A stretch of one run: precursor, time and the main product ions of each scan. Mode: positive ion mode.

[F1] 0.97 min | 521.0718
m/z 268.0129 [166]; 286.0233 [132]; 325.0345 [204]; 347.0081 [123]; 355.0451 [232]; 372.0385 [142]; 386.0181 [630]; 395.0549 [112]; 404.0289 [1000]; 405.0322 [109]; 416.0723 [118]; 417.1223 [146]; 427.0450 [520]; 461.0503 [641]

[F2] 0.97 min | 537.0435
m/z 137.0232 [198]; 265.9745 [1000]; 283.9851 [289]; 295.9851 [723]; 313.9956 [225]; 326.9584 [610]; 337.0115 [176]; 344.9691 [414]; 367.9851 [358]; 370.0007 [279]; 382.9720 [161]; 383.9793 [260]; 401.9905 [778]; 413.9904 [175]

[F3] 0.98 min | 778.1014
m/z 265.9745 [425]; 295.9852 [652]; 313.9957 [294]; 326.9580 [301]; 370.0007 [435]; 382.9723 [576]; 383.9771 [283]; 400.9827 [500]; 401.9902 [1000]; 413.9901 [306]; 430.9933 [371]; 432.0002 [546]; 477.0226 [502]; 507.0330 [396]

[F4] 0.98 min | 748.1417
m/z 264.0477 [177]; 354.0189 [454]; 372.0287 [232]; 384.0294 [506]; 402.0401 [1000]; 420.0509 [377]; 429.0516 [129]; 441.0504 [113]; 446.0754 [272]; 447.0717 [266]; 459.0613 [823]; 477.0718 [359]; 489.0723 [254]; 507.0825 [670]

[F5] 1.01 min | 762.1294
m/z 268.0126 [44]; 298.0229 [53]; 325.0341 [65]; 337.0336 [50]; 355.0450 [126]; 372.0385 [60]; 385.0545 [51]; 386.0182 [245]; 404.0288 [431]; 427.0446 [203]; 429.0609 [79]; 461.0502 [1000]; 462.0538 [99]; 491.0610 [238]

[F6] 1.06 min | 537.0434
m/z 137.0232 [200]; 265.9745 [1000]; 283.9851 [283]; 295.9851 [691]; 307.0010 [158]; 313.9956 [229]; 326.9583 [640]; 337.0115 [181]; 344.9691 [405]; 367.9851 [356]; 370.0007 [274]; 383.9794 [268]; 401.9905 [774]; 413.9904 [172]

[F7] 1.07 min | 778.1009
m/z 265.9746 [387]; 295.9851 [661]; 313.9957 [250]; 326.9581 [316]; 370.0008 [437]; 382.9722 [495]; 383.9772 [237]; 400.9827 [405]; 401.9904 [1000]; 413.9901 [246]; 430.9930 [296]; 432.0002 [566]; 477.0225 [462]; 507.0327 [346]

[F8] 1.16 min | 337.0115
m/z 136.0756 [565]; 162.0549 [180]; 191.0271 [571]; 192.0307 [133]; 193.0429 [320]; 233.9845 [117]; 249.0870 [122]; 265.9745 [1000]; 283.9850 [214]; 288.9904 [205]; 295.9847 [114]; 300.0500 [367]; 313.9956 [111]; 318.0609 [200]

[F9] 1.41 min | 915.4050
m/z 129.1022 [383]; 186.1236 [334]; 187.0711 [153]; 244.0926 [220]; 315.1664 [104]; 325.1508 [151]; 405.1969 [115]; 454.1934 [140]; 462.2191 [248]; 511.2148 [131]; 750.3395 [127]; 768.3525 [305]; 897.3940 [103]; 915.4050 [1000]

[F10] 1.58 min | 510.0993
m/z 106.0499 [406]; 275.9951 [28]; 300.0137 [170]; 302.0295 [75]; 318.0244 [1000]; 319.0274 [72]; 329.0410 [23]; 341.0407 [30]; 359.0509 [456]; 360.0539 [54]; 387.0459 [354]; 388.0508 [30]; 389.0621 [23]; 405.0565 [93]

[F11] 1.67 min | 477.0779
m/z 256.0240 [75]; 282.0397 [22]; 299.0433 [27]; 300.0502 [35]; 327.0386 [178]; 328.0450 [1000]; 329.0485 [93]; 331.0322 [51]; 344.0402 [21]; 345.0345 [20]; 372.0351 [94]; 431.0720 [230]; 432.0754 [30]; 459.0661 [21]

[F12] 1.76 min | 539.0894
m/z 130.0499 [715]; 132.0113 [290]; 193.0428 [46]; 234.9993 [113]; 237.0150 [1000]; 238.0181 [60]; 262.9943 [709]; 263.9975 [43]; 281.0050 [81]; 322.0312 [95]; 332.0157 [50]; 350.0263 [226]; 366.0575 [254]; 392.0370 [165]

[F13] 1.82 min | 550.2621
m/z 116.0705 [56]; 235.0826 [385]; 304.1040 [626]; 322.1147 [541]; 389.1931 [359]; 390.1955 [47]; 403.0593 [88]; 407.2039 [369]; 408.2065 [44]; 417.1882 [1000]; 418.1912 [127]; 435.1986 [405]; 436.2010 [63]; 550.2615 [162]

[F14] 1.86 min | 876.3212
m/z 116.0705 [198]; 296.1241 [267]; 314.1348 [1000]; 346.0882 [241]; 385.1718 [455]; 456.2091 [469]; 559.2161 [239]; 642.2527 [267]; 660.2096 [286]; 660.2654 [332]; 690.2228 [167]; 699.2233 [197]; 743.2507 [342]; 761.2582 [469]

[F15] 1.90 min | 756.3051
m/z 171.0765 [199]; 182.0811 [156]; 187.1077 [357]; 189.0871 [108]; 215.1027 [212]; 272.1237 [155]; 286.1033 [628]; 297.1080 [94]; 304.1138 [1000]; 354.1294 [78]; 375.1873 [247]; 387.1501 [87]; 403.1829 [150]; 659.2045 [77]

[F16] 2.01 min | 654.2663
m/z 472.1813 [194]; 537.2238 [217]; 538.2269 [1000]; 539.2296 [433]; 555.1688 [240]; 555.2535 [338]; 592.2375 [296]; 593.2388 [132]; 607.2612 [156]; 609.2654 [136]; 620.2316 [293]; 621.2347 [162]; 637.2593 [603]; 638.2598 [339]

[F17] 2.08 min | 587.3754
m/z 167.1178 [76]; 168.1018 [55]; 185.1284 [120]; 203.1390 [76]; 267.1338 [108]; 285.1444 [178]; 303.2389 [90]; 351.2390 [141]; 369.2495 [685]; 370.2528 [78]; 385.2445 [66]; 403.2550 [445]; 487.3601 [166]; 587.3762 [1000]

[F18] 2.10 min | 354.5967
m/z 162.0914 [1000]; 225.0317 [544]; 227.0477 [559]; 239.0477 [760]; 246.0371 [496]; 247.0452 [923]; 255.0421 [920]; 257.0573 [483]; 260.0527 [515]; 274.0495 [552]; 281.0764 [622]; 289.0548 [460]; 297.0529 [476]; 322.0870 [490]

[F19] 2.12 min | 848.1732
m/z 130.0499 [75]; 208.0718 [95]; 288.0824 [388]; 387.0346 [224]; 426.0696 [73]; 438.0455 [532]; 456.0560 [651]; 474.0667 [1000]; 475.0692 [107]; 525.0768 [74]; 543.0878 [456]; 561.0990 [208]; 654.2669 [77]; 677.2510 [180]

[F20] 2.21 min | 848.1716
m/z 176.0555 [49]; 288.0821 [68]; 387.0344 [266]; 410.0501 [38]; 438.0453 [493]; 439.0485 [59]; 456.0559 [704]; 457.0595 [69]; 474.0667 [1000]; 475.0699 [102]; 525.0779 [91]; 543.0878 [473]; 544.0930 [62]; 561.0986 [244]

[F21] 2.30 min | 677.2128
m/z 115.0866 [44]; 400.0989 [43]; 413.0473 [60]; 418.1100 [226]; 442.1100 [356]; 443.1131 [45]; 476.1158 [53]; 505.1418 [70]; 511.1312 [50]; 529.1422 [67]; 547.1526 [1000]; 548.1553 [171]; 659.2048 [224]; 660.2084 [45]

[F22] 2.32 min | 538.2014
m/z 105.0368 [20]; 113.0232 [15]; 116.0706 [18]; 137.0235 [34]; 140.0706 [20]; 201.1235 [30]; 204.0688 [89]; 205.0721 [16]; 209.1284 [109]; 226.1550 [1000]; 227.1587 [58]; 252.1342 [48]; 362.1710 [720]; 363.1746 [81]

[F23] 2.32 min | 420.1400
m/z 179.0814 [38]; 200.0916 [30]; 201.0949 [21]; 201.1233 [167]; 202.1271 [20]; 219.1339 [122]; 220.1375 [38]; 261.0869 [52]; 315.0975 [396]; 316.1008 [32]; 320.1240 [22]; 333.1081 [1000]; 334.1114 [85]; 420.1404 [50]

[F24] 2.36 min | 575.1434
m/z 127.0324 [47]; 185.0981 [107]; 186.1062 [44]; 201.1233 [42]; 367.0383 [75]; 383.0331 [68]; 411.0281 [38]; 426.1118 [1000]; 427.1150 [127]; 444.1222 [206]; 472.0807 [35]; 488.0757 [33]; 531.1543 [468]; 532.1573 [87]

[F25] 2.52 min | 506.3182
m/z 102.0914 [19]; 116.0705 [18]; 130.0500 [15]; 144.1020 [26]; 165.1022 [27]; 186.1125 [22]; 201.1233 [285]; 202.1270 [21]; 219.1340 [168]; 220.1373 [16]; 243.1340 [1000]; 244.1375 [82]; 273.0326 [14]; 301.1394 [67]

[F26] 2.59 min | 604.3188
m/z 100.0756 [121]; 154.0862 [52]; 182.0811 [95]; 186.0760 [34]; 187.1076 [240]; 200.0916 [1000]; 201.0950 [52]; 201.1232 [243]; 205.1182 [91]; 219.1339 [138]; 287.1236 [106]; 301.1393 [83]; 386.1921 [34]; 405.2343 [277]

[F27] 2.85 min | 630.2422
m/z 217.0634 [262]; 280.0741 [252]; 298.0847 [393]; 299.0688 [753]; 352.0952 [548]; 364.1317 [784]; 382.1422 [236]; 414.1555 [241]; 463.1638 [445]; 481.1743 [1000]; 496.1613 [652]; 497.1645 [315]; 498.1769 [294]; 630.2375 [442]

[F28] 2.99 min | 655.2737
m/z 255.0425 [115]; 257.0583 [146]; 293.0580 [85]; 295.0737 [209]; 309.0535 [103]; 327.0625 [108]; 338.0795 [136]; 356.0903 [112]; 419.1372 [130]; 422.1356 [103]; 437.1489 [87]; 537.2242 [158]; 538.2276 [96]; 655.2700 [1000]

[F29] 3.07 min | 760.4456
m/z 100.0758 [77]; 161.1283 [91]; 185.1285 [105]; 200.0917 [546]; 201.1233 [735]; 227.1390 [1000]; 243.1337 [130]; 283.1285 [112]; 301.1395 [120]; 334.1976 [141]; 361.2446 [433]; 401.2393 [617]; 402.2427 [90]; 534.3121 [99]

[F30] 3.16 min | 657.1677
m/z 201.1233 [79]; 224.0555 [49]; 293.0556 [882]; 294.0588 [75]; 311.0662 [480]; 312.0701 [52]; 323.1599 [66]; 329.0768 [375]; 398.0985 [281]; 399.1033 [45]; 416.1088 [1000]; 417.1125 [128]; 456.2021 [48]; 538.2071 [44]

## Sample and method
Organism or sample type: Streptomyces sp.
MS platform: Q Exactive
Study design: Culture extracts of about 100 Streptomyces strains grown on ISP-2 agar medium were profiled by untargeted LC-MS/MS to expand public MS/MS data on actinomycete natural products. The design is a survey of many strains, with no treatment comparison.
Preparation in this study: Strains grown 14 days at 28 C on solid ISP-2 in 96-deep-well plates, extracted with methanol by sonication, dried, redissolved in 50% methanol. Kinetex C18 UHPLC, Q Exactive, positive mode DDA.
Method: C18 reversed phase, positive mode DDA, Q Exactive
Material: culture extract
Time: 14 days
Extract: methanol
Medium: ISP-2 agar
Study: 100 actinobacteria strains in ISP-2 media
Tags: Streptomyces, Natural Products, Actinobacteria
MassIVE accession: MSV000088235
